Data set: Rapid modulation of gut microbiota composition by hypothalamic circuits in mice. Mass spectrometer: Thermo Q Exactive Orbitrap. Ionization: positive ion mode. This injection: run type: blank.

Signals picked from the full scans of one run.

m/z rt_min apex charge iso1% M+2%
228.0073 1.85 2.1e4 - - -
384.3468 1.85 2.0e4 - - -
279.0932 1.85 1.2e4 - - -
182.1175 1.90 2.3e5 - - -
166.1226 1.90 1.9e5 1 12 -
96.9217 1.90 6.1e4 - - -
198.1125 1.90 4.2e4 - - -
207.0852 1.90 1.7e4 - - -
186.9335 1.90 1.5e4 - - -
196.1695 1.96 3.6e5 - - -
79.9898 1.96 3.5e5 - - -
123.0552 1.96 3.3e5 - - -
67.0418 1.96 2.9e5 - - -
148.1120 1.96 2.8e5 1 10 -
549.4160 1.96 2.2e5 2 41 -
96.0443 1.96 7.4e4 - - -
138.0550 1.96 6.4e4 - - -
227.1752 1.96 5.5e4 - - -
224.1643 1.96 2.9e4 - - -
125.0814 1.96 2.2e4 - - -
166.0611 1.96 2.2e4 - - -
61.0480 1.96 2.1e4 - - -
98.0560 1.96 2.1e4 - - -
190.1260 1.96 2.0e4 - - -
481.2617 1.96 1.8e4 - - -
134.9855 1.96 1.6e4 - - -
133.0793 1.96 1.5e4 - - -
262.0734 1.96 1.4e4 - - -
112.8956 1.96 1.3e4 - - -
114.0914 2.01 3.9e5 1 6 -
200.1280 2.01 9.2e4 - - -
535.9014 2.01 2.9e4 - - -
160.0967 2.01 1.1e4 - - -
84.0574 2.12 3.8e5 - - -
168.1018 2.12 2.2e5 1 8 -
180.1018 2.12 5.2e4 - - -
95.0634 2.12 4.9e4 - - -
103.0947 2.12 1.8e4 - - -
166.0975 2.12 1.6e4 - - -
203.9712 2.12 1.5e4 - - -
96.0637 2.17 4.2e5 - - -
520.3327 2.17 3.1e5 1 20 -
564.3587 2.17 1.7e5 1 24 -
142.0863 2.17 5.7e4 - - -
165.9254 2.17 3.5e4 - - -
81.0490 2.17 3.3e4 - - -
298.1858 2.17 2.4e4 - - -
181.8993 2.17 2.3e4 - - -
144.0807 2.17 2.2e4 - - -
186.1489 2.17 1.6e4 - - -
182.9377 2.17 1.6e4 - - -
163.0978 2.17 1.6e4 - - -
231.9526 2.17 1.3e4 - - -
182.9808 2.17 1.2e4 - - -
154.9902 2.17 1.0e4 - - -
571.4289 2.23 1.9e5 2 62 -
66.0340 2.23 1.6e5 - - -
313.9831 2.23 1.8e4 - - -
125.0790 2.23 1.5e4 - - -
150.0662 2.23 1.5e4 - - -
148.0868 2.23 1.2e4 - - -
176.9521 2.23 1.2e4 - - -
199.1006 2.23 1.2e4 - - -
198.1277 2.23 1.1e4 - - -
142.1226 2.28 4.1e5 - - -
158.0964 2.28 2.7e5 1 6 -
156.1382 2.28 2.5e5 - - -
608.3849 2.28 9.8e4 1 27 -
557.4135 2.28 9.1e4 2 53 -
82.0527 2.28 6.8e4 - - -
277.1543 2.28 6.6e4 - - -
81.0648 2.28 4.1e4 - - -
126.0774 2.28 2.9e4 - - -
123.9715 2.28 2.9e4 - - -
213.9361 2.28 1.6e4 - - -
224.9882 2.28 1.6e4 - - -
212.9860 2.28 1.4e4 - - -
196.1332 2.33 1.2e5 - - -
154.0862 2.33 2.9e4 - - -
203.8622 2.33 1.6e4 - - -
149.0822 2.39 1.8e4 - - -
437.2350 2.39 1.5e4 - - -
164.1433 2.39 1.4e4 - - -
226.1799 2.39 1.4e4 - - -
103.9551 2.44 3.1e5 - - -
83.0799 2.44 8.1e4 - - -
157.1699 2.44 5.1e4 - - -
96.0574 2.44 4.8e4 - - -
144.0768 2.44 2.6e4 - - -
113.1072 2.44 2.2e4 - - -
181.0144 2.44 1.7e4 - - -
202.1226 2.44 1.6e4 - - -
62.0603 2.44 9.6e3 - - -
593.4423 2.50 1.4e5 2 64 -
82.9449 2.50 4.3e4 - - -
143.1178 2.50 1.6e4 - - -
201.8649 2.50 1.5e4 - - -
304.1753 2.50 1.2e4 - - -
81.0425 2.55 1.0e5 - - -
579.4267 2.55 9.9e4 2 64 -
83.0393 2.55 8.7e4 - - -
166.1226 2.55 8.0e4 - - -
133.0760 2.55 7.8e4 - - -
114.0372 2.55 3.6e4 - - -
251.9096 2.55 2.7e4 - - -
234.9110 2.55 1.9e4 - - -
131.9293 2.55 1.8e4 - - -
191.8853 2.55 1.6e4 - - -
112.0179 2.55 1.6e4 - - -
226.1436 2.60 3.7e5 1 14 -
123.0552 2.60 3.3e5 - - -
110.0201 2.60 3.1e5 - - -
168.1018 2.60 1.8e5 - - -
196.9096 2.60 9.1e4 - - -
207.0571 2.60 8.1e4 - - -
198.9066 2.60 8.1e4 - - -
71.0605 2.60 4.6e4 - - -
212.1643 2.60 4.0e4 - - -
156.0768 2.60 3.0e4 - - -
89.5067 2.60 2.9e4 - - -
222.1487 2.60 2.7e4 - - -
249.9129 2.60 2.6e4 - - -
109.0224 2.60 2.5e4 - - -
210.1125 2.60 2.4e4 - - -
154.9902 2.60 2.2e4 - - -
185.9332 2.60 2.0e4 - - -
109.5216 2.60 2.0e4 - - -
326.3778 2.60 1.7e4 - - -
211.9875 2.60 1.4e4 - - -
101.0345 2.60 1.1e4 - - -
83.0806 2.66 1.6e5 - - -
148.1121 2.66 1.0e5 - - -
84.0443 2.66 8.2e4 - - -
247.8468 2.66 2.1e4 - - -
195.9935 2.66 1.9e4 - - -
142.0611 2.66 1.3e4 - - -
178.1590 2.66 1.3e4 - - -
173.0849 2.71 2.0e5 - - -
145.0291 2.71 1.8e4 - - -
130.0499 2.77 1.2e5 - - -
222.1850 2.77 7.2e4 - - -
143.1259 2.77 6.9e4 - - -
144.9890 2.77 3.7e4 - - -
199.0720 2.77 3.0e4 - - -
177.0902 2.77 2.5e4 - - -
238.0037 2.77 1.8e4 - - -
162.9069 2.77 1.6e4 - - -
133.0793 2.77 1.4e4 - - -
200.9723 2.77 1.2e4 - - -
136.0637 2.82 2.4e5 - - -
615.4554 2.82 1.2e5 2 73 -
154.0587 2.82 5.7e4 - - -
220.1695 2.82 4.6e4 - - -
158.0456 2.82 4.4e4 - - -
164.1069 2.82 3.5e4 - - -
147.9519 2.82 2.6e4 - - -
132.5313 2.82 1.6e4 - - -
176.1434 2.82 1.5e4 - - -
141.1134 2.87 2.0e5 - - -
66.0340 2.87 1.4e5 - - -
82.0526 2.87 6.7e4 - - -
130.1087 2.87 6.5e4 - - -
81.0253 2.87 5.2e4 - - -
153.0902 2.87 3.8e4 - - -
207.8594 2.87 2.0e4 - - -
123.0790 2.87 2.0e4 - - -
94.0525 2.93 4.4e5 - - -
166.1226 2.93 1.0e5 - - -
121.9744 2.93 7.9e4 - - -
601.4394 2.93 5.7e4 2 74 -
149.0821 2.93 3.1e4 - - -
215.1253 2.93 2.2e4 - - -
168.1382 2.93 2.1e4 - - -
125.0821 2.93 2.1e4 - - -
169.0971 2.93 1.4e4 - - -
180.0767 2.93 1.4e4 - - -
146.1539 2.93 1.3e4 - - -
240.1592 2.93 1.2e4 - - -
67.0427 2.93 1.2e4 - - -
189.0522 2.93 1.2e4 - - -
202.1439 2.93 1.0e4 - - -
196.1696 2.98 1.7e5 - - -
200.1281 2.98 7.5e4 - - -
96.0573 2.98 4.8e4 - - -
215.9837 2.98 4.1e4 - - -
199.1006 2.98 1.5e4 - - -
98.9188 3.03 2.6e4 - - -
109.0224 3.03 2.4e4 - - -
425.2871 3.03 2.0e4 - - -
172.1331 3.03 1.9e4 - - -
188.1281 3.03 1.3e4 - - -
151.0866 3.03 1.2e4 - - -
162.1276 3.09 3.6e5 - - -
188.0836 3.09 3.4e5 1 9 30
326.3778 3.09 1.0e5 - - -
200.9037 3.09 2.0e4 - - -
89.5067 3.09 1.9e4 - - -
83.0729 3.09 1.9e4 - - -
231.9531 3.09 1.5e4 - - -
207.0853 3.09 1.3e4 - - -
